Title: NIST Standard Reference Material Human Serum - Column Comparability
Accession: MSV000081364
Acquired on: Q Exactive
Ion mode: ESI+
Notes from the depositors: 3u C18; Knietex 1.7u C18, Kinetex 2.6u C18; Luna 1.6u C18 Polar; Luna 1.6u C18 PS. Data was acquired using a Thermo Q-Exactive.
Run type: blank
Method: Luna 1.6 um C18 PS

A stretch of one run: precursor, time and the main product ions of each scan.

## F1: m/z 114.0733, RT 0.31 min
- (91.0573 100.0)
- (55.9348 19.0)
- (73.0470 18.5)
- (72.9373 11.2)
- (90.9476 8.3)

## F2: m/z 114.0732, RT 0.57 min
- (91.0573 100.0)
- (73.0470 17.5)
- (55.9348 14.5)
- (72.9373 8.6)
- (90.9476 5.8)

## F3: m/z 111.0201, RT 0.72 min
- (88.0042 100.0)
- (97.0094 93.2)
- (87.0040 36.8)
- (79.0179 34.8)
- (88.0230 33.9)
- (56.9652 25.4)
- (89.0019 21.8)
- (98.0071 20.2)
- (106.0147 7.3)
- (96.0092 6.0)

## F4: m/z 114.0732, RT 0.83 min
- (91.0573 100.0)
- (73.0470 17.5)
- (55.9348 12.6)
- (72.9373 7.9)
- (90.9476 5.6)

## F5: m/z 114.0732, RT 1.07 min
- (91.0573 100.0)
- (73.0470 18.0)
- (55.9348 13.1)
- (72.9373 7.2)
- (90.9476 5.0)

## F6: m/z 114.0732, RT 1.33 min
- (91.0573 100.0)
- (73.0470 18.4)
- (55.9348 10.3)
- (72.9373 5.9)
- (90.9476 4.4)

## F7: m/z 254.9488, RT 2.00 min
- (237.1051 100.0)
- (213.9225 35.4)
- (231.9329 10.4)
- (201.9229 5.6)
- (55.9349 5.2)
- (232.9288 4.8)
- (236.9396 4.2)

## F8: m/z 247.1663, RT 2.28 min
- (124.0868 100.0)
- (177.9671 7.6)
- (113.0595 4.8)
- (163.0839 4.3)
- (91.1096 4.2)

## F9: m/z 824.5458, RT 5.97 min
- (184.0733 100.0)
- (86.0964 52.9)
- (146.9817 34.1)
- (162.9553 18.0)
- (185.0768 9.2)
- (641.6046 8.5)
- (125.0001 7.8)
- (640.5972 4.6)
- (765.4775 4.4)
- (71.0732 4.2)

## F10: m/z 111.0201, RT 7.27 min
- (88.0043 100.0)
- (97.0095 94.5)
- (79.0180 43.7)
- (87.0041 41.7)
- (88.0231 40.4)
- (56.9652 28.2)
- (89.0019 22.2)
- (98.0072 21.1)
- (96.0092 8.6)
- (106.0147 7.8)
- (70.0127 4.9)

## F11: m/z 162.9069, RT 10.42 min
- (122.0710 100.0)
- (131.9737 48.8)
- (116.9721 47.0)
- (123.0790 39.5)
- (113.9634 38.5)
- (136.0870 36.8)
- (117.9796 32.2)
- (105.0335 31.1)
- (121.0764 27.8)
